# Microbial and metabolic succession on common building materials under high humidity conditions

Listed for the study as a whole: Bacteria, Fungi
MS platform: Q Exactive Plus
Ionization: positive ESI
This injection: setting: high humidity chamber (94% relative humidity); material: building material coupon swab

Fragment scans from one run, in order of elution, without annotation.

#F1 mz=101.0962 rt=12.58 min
58.0658:14 59.0610:100 74.0972:13

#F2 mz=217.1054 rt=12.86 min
111.0440:10 155.0700:33 173.0804:20 217.1041:100

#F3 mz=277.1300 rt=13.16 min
115.0392:21 129.0182:15 130.0654:4 133.0497:4 157.0490:100

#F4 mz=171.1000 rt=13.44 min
72.9219:9 89.0712:13 162.1053:7 171.0986:100

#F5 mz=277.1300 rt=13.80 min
105.0183:4 115.0390:17 129.0180:19 133.0495:13 157.0490:100

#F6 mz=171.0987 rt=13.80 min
55.0549:5 69.0705:10 72.0450:9 89.0715:14 107.0856:7 137.0999:5 171.0987:100

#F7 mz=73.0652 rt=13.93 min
52.0308:19 53.4139:22 73.0653:100

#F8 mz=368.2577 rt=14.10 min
113.9360:4 135.0829:5 149.0233:21 157.0838:7 163.1326:5 185.1132:7 205.0860:6 245.0782:6 279.1585:17 301.1406:29 304.2291:15 317.1134:24 328.2647:72 329.2671:16 338.3396:70 339.3440:18 346.2750:100 347.2770:17 348.2737:8 368.2575:70

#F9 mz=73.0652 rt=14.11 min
51.5052:28 53.0667:38 57.9408:38 60.2638:31 60.9394:36 73.0652:100

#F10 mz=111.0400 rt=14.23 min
56.9654:80 70.0131:30 79.0182:100 88.0045:94 88.0234:69 89.0022:23 97.0097:78 98.0072:23 98.9616:5

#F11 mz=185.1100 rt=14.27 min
75.0265:5 84.9600:100 98.9615:10 99.9693:27 114.9563:12 115.9640:10 116.9719:9 117.9796:46 125.9860:27 139.9877:4 143.0632:11 143.9586:15 143.9963:7 161.9689:9 167.0990:6 185.1138:16

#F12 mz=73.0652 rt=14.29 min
50.5742:11 50.9808:14 56.0313:14 73.0652:100

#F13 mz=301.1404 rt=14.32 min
84.9602:7 126.9085:5 141.0647:4 206.8879:9 208.8828:9 218.8682:6 219.8970:49 224.8980:8 236.8777:28 236.9218:10 236.9494:8 237.9073:100 254.8880:10 291.6858:6 301.1404:27

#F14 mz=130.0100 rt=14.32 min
72.9376:4 87.0043:37 88.0045:8 96.0094:5 97.0095:5 111.9683:7 112.9667:8 113.9636:100 115.9639:7

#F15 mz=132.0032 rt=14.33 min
72.9376:34 73.0654:5 78.9994:5 88.0045:100 89.0022:38 90.9480:10 97.0097:52 98.0073:20 98.9614:7 113.9636:34 115.9640:90 116.9727:4 117.9594:33

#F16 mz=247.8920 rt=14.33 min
114.0913:11 161.0957:14 179.0002:6 206.9166:17 219.0901:6 224.9267:100

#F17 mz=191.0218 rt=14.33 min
59.0498:18 84.9600:4 105.9631:11 110.0085:4 113.9636:8 119.0492:5 125.9639:17 126.9717:7 128.0191:7 131.9297:4 131.9509:7 137.9636:7 149.0229:100 149.9615:5 150.0259:15 154.9670:7 155.9748:5 172.9768:6

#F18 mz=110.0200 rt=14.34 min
56.9655:10 72.9376:20 77.9992:6 79.0183:14 87.0044:100 88.0045:16 88.0234:9 90.9480:7 96.0096:15 97.0096:11

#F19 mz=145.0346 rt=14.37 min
62.9295:5 69.0339:4 85.9457:5 99.0444:5 100.1122:19 103.9557:25 104.0088:28 121.9660:17 122.0191:100 126.9717:13

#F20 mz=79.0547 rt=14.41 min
56.9655:100 57.1694:6 57.7755:5 58.2845:5 58.5053:8 61.0112:18 63.9983:77 67.5101:7 70.9956:6

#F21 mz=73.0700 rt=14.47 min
51.5845:79 51.6289:90 53.0712:87 55.4894:100 62.5324:89

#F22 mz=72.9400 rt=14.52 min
55.0549:100 56.0500:87 70.9722:68

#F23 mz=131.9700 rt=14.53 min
72.9376:100 73.0652:4 88.0045:51 89.0022:20 90.9479:28 97.0096:26 98.0073:9 113.9635:84 115.9639:44 117.9593:18 131.9738:7

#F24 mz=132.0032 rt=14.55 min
72.9376:100 73.0652:6 88.0045:46 89.0022:19 90.9479:28 97.0097:28 98.0074:11 113.9636:87 115.9640:42 117.9594:16

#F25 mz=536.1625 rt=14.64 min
73.0474:14 149.0446:67 167.0549:25 236.1934:9 281.0503:34 299.0597:100 300.0633:7 344.9753:10 359.0271:11 455.7462:8 464.3522:8 483.5717:8 511.9095:8 523.9559:10

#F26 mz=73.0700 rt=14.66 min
56.0504:100 59.6224:83 66.0367:77 68.2097:90 70.0382:86

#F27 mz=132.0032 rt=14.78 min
72.9377:100 73.0653:5 88.0046:16 89.0022:6 90.9480:25 97.0098:9 113.9637:72 115.9640:12 117.9596:6

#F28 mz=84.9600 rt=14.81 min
56.9655:92 67.0172:60 67.0550:49 84.9602:100

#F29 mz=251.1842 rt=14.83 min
59.0498:26 98.9844:4 120.0571:10 149.0228:100 150.0270:5 194.9399:17 210.9506:9

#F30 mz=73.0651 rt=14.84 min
54.9660:4 55.0548:21 55.8000:4 56.0502:23 73.0653:100

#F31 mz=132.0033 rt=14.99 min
72.9376:100 73.0652:6 88.0045:10 89.0021:4 90.9479:23 97.0096:6 113.9636:68 115.9637:8
